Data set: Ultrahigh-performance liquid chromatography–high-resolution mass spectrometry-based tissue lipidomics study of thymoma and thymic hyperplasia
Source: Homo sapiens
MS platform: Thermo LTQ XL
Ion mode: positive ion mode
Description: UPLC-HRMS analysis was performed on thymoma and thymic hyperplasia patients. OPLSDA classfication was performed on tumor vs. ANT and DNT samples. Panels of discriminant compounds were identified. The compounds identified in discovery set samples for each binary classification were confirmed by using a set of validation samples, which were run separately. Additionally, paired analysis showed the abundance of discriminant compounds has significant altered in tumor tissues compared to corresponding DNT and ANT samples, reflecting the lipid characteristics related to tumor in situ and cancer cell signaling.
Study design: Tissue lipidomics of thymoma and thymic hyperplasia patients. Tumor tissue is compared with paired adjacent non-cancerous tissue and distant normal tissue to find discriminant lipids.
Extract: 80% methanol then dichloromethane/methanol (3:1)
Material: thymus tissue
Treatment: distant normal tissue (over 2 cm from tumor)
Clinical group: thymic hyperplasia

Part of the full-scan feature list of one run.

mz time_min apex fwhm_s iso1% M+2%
585.526 10.74 4.1e3 14 - -
746.570 10.76 7.5e3 7 - -
524.538 10.76 3.7e3 14 43 -
210.196 10.80 5.0e3 18 - -
973.786 10.80 3.9e3 29 - -
156.149 10.86 6.9e3 44 - -
240.180 10.87 6.1e3 73 - -
103.122 10.87 5.8e3 14 - -
184.073 10.87 3.7e3 131 - -
730.595 10.89 6.3e3 16 - -
848.648 10.91 5.6e3 20 - -
815.623 10.91 3.8e3 14 38 -
324.216 10.93 2.7e4 74 - -
460.267 10.93 8.9e3 91 31 -
436.341 10.95 6.9e4 84 18 -
145.169 10.95 6.1e4 14 - -
702.541 10.95 6.6e3 36 - -
274.274 10.97 3.2e4 99 - -
752.557 10.97 1.8e4 18 52 -
143.154 10.97 1.3e4 56 - -
196.814 10.97 6.0e3 16 - -
990.793 10.97 4.0e3 28 74 -
531.349 10.98 5.4e3 79 - -
111.091 11.02 6.5e4 4 - -
184.180 11.02 2.0e4 83 - -
100.111 11.02 2.0e4 80 - -
550.553 11.02 5.2e3 16 43 -
182.165 11.04 8.2e3 66 - -
196.154 11.06 5.5e3 63 - -
126.054 11.08 6.1e3 34 - -
145.169 11.10 6.8e4 11 - -
111.091 11.10 6.4e4 5 - -
139.122 11.10 3.4e4 89 - -
104.106 11.10 1.8e4 77 - -
622.611 11.10 1.7e4 17 41 -
732.551 11.10 1.5e4 18 50 -
798.634 11.10 1.0e4 21 - -
141.138 11.13 1.8e4 80 - -
111.091 11.17 5.9e4 4 6 -
157.133 11.17 1.3e4 71 - -
